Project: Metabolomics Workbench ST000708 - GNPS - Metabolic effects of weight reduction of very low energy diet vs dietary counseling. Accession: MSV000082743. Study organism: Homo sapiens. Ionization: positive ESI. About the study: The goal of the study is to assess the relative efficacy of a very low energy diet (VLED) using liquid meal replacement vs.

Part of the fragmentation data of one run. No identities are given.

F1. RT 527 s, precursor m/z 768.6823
88.113 : 17, 184.074 : 3, 282.274 : 1, 361.282 : 1, 389.308 : 3, 467.372 : 9, 495.406 : 8, 579.529 : 7, 627.537 : 1, 768.680 : 100

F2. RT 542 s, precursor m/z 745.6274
59.064 : 92, 184.074 : 100, 185.073 : 8, 377.235 : 67, 604.536 : 47, 685.553 : 55, 687.540 : 10, 687.635 : 40, 687.662 : 10

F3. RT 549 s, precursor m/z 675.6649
360.351 : 21, 640.627 : 100, 675.664 : 12

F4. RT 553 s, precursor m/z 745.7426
88.075 : 3, 88.113 : 59, 184.074 : 4, 369.350 : 4, 687.578 : 3, 745.736 : 100

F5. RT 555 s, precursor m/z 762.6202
184.072 : 9, 463.378 : 9, 465.389 : 35, 491.409 : 13, 519.437 : 11, 545.455 : 14, 573.485 : 15, 601.517 : 7, 680.619 : 100, 702.606 : 6

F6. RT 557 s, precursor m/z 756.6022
184.069 : 1, 337.244 : 13, 369.365 : 1, 397.293 : 2, 671.641 : 1, 687.550 : 4, 696.587 : 25, 756.610 : 100

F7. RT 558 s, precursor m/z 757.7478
100.111 : 14, 184.079 : 5, 337.238 : 24, 338.242 : 18, 369.348 : 6, 688.589 : 7, 696.575 : 14, 697.577 : 57, 739.639 : 6, 757.746 : 100

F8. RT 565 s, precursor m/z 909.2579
355.074 : 3, 356.068 : 3, 429.085 : 4, 430.084 : 4, 431.084 : 4, 597.485 : 5, 598.492 : 5, 599.496 : 3, 600.502 : 4, 909.258 : 100

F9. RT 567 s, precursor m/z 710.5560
341.208 : 7, 342.215 : 6, 368.336 : 4, 369.355 : 7, 370.357 : 17, 371.364 : 6, 383.375 : 5, 675.582 : 6, 675.621 : 28, 710.554 : 100

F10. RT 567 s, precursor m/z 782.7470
88.112 : 98, 184.073 : 87, 264.270 : 16, 495.448 : 8, 502.501 : 20, 523.471 : 40, 551.505 : 100, 599.506 : 8, 723.494 : 18, 747.629 : 10

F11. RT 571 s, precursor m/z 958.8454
605.559 : 100, 647.525 : 24, 657.509 : 45, 659.524 : 58, 671.501 : 15, 676.547 : 34, 685.438 : 19, 881.765 : 47, 923.769 : 49, 941.774 : 41

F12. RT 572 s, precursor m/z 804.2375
281.053 : 37, 297.085 : 25, 355.070 : 100, 371.108 : 67, 445.123 : 37, 499.690 : 29, 500.686 : 30, 611.887 : 22, 612.883 : 39, 804.242 : 23
